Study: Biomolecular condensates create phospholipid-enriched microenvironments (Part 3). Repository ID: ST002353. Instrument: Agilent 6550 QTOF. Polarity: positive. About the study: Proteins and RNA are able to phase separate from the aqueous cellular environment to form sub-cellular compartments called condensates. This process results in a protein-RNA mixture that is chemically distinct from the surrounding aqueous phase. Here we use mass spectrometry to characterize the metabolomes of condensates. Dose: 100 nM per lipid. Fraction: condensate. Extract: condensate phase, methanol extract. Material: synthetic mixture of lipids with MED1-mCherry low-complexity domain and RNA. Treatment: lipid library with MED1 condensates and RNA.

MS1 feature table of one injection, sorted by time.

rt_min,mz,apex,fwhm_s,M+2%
28.69,247.087,1.4e4,7,-
28.69,279.262,1.4e4,7,-
28.69,201.106,1.3e4,7,-
28.69,173.082,1.3e4,7,-
28.69,181.116,1.3e4,7,-
28.69,292.193,1.1e4,7,-
28.69,217.115,1.1e4,7,-
28.69,279.223,1.0e4,7,-
28.71,165.085,4.9e4,7,-
28.71,115.033,4.4e4,7,-
28.71,174.070,4.2e4,7,-
28.71,249.179,3.6e4,7,-
28.71,204.108,2.9e4,7,-
28.71,291.260,2.3e4,7,-
28.71,306.124,2.3e4,7,-
28.71,356.238,2.2e4,7,-
28.71,255.152,2.2e4,7,-
28.71,342.220,2.2e4,7,-
28.71,322.232,2.2e4,7,-
28.71,171.095,2.0e4,7,-
28.71,236.091,1.9e4,7,-
28.71,269.241,1.9e4,7,-
28.71,46.060,1.8e4,7,-
28.71,199.163,1.8e4,7,-
28.71,155.101,1.6e4,7,-
28.71,247.124,1.6e4,7,-
28.71,109.095,1.5e4,7,-
28.71,123.074,1.5e4,7,-
28.71,185.147,1.4e4,7,-
28.71,247.199,1.3e4,7,-
28.71,239.192,1.3e4,7,-
28.71,256.184,1.3e4,7,-
28.71,331.048,1.3e4,7,-
28.71,167.101,1.2e4,7,-
28.71,254.141,1.2e4,7,-
28.71,629.151,1.1e4,21,-
28.71,159.096,9.3e3,7,-
28.81,283.262,1.1e4,9,-
28.83,165.049,4.6e4,5,-
28.83,267.153,4.5e4,5,-
28.83,263.231,4.4e4,5,-
28.83,149.054,4.2e4,5,-
28.83,267.118,4.2e4,5,-
28.83,269.168,4.0e4,5,-
28.83,279.186,3.8e4,5,-
28.83,249.179,3.7e4,5,-
28.83,141.085,3.7e4,5,-
28.83,296.211,3.4e4,5,-
28.83,195.096,3.3e4,5,-
28.83,383.249,3.1e4,5,-
28.83,285.164,2.9e4,5,-
28.83,370.253,2.8e4,5,-
28.83,227.195,2.7e4,5,-
28.83,137.054,2.5e4,5,-
28.83,183.096,2.4e4,5,-
28.83,213.143,2.4e4,5,-
28.83,369.233,2.4e4,5,-
28.83,138.086,2.3e4,5,-
28.83,241.210,2.2e4,5,-
28.83,356.238,2.2e4,5,-
28.83,187.090,2.1e4,5,-
28.83,267.188,2.1e4,5,-
28.83,283.196,2.1e4,5,-
28.83,303.194,1.9e4,5,-
28.83,46.060,1.9e4,5,-
28.83,213.179,1.9e4,5,-
28.83,420.327,1.9e4,5,-
28.83,247.125,1.7e4,5,-
28.83,193.116,1.7e4,5,-
28.83,347.178,1.7e4,5,-
28.83,247.087,1.6e4,5,-
28.83,289.243,1.5e4,5,-
28.83,270.200,1.5e4,5,-
28.83,195.169,1.4e4,5,-
28.83,239.192,1.4e4,5,-
28.83,253.171,1.4e4,5,-
28.83,275.231,1.3e4,5,-
28.83,123.075,1.3e4,5,-
28.83,201.106,1.2e4,5,-
28.83,265.208,1.2e4,5,-
28.83,217.115,1.2e4,5,-
28.83,275.249,1.2e4,5,-
28.83,233.109,1.1e4,5,-
28.83,245.183,1.0e4,5,-
28.84,215.122,4.5e4,5,-
28.84,115.033,4.4e4,5,-
28.84,346.004,3.7e4,5,-
28.84,181.044,2.4e4,5,-
28.84,205.153,2.2e4,5,-
28.84,322.232,2.1e4,5,-
28.84,205.080,2.1e4,5,-
28.84,163.069,2.1e4,5,-
28.84,335.227,1.9e4,5,-
28.84,269.241,1.8e4,5,-
28.84,171.133,1.8e4,5,-
28.84,179.065,1.6e4,5,-
28.84,123.039,1.4e4,5,-
28.84,287.230,1.4e4,5,-
28.84,273.215,1.3e4,5,-
28.84,256.185,1.3e4,5,-
28.84,179.100,1.2e4,5,-
28.84,247.200,1.2e4,5,-
28.84,181.116,1.2e4,5,-
28.84,261.216,1.2e4,5,-
28.84,181.153,1.2e4,5,-
28.84,249.140,1.1e4,5,-
28.84,143.075,1.1e4,5,-
28.84,275.159,1.1e4,5,-
28.84,281.169,1.1e4,5,-
28.86,261.103,3.1e4,5,-
28.86,299.156,1.8e4,5,-
28.86,279.262,1.4e4,5,-
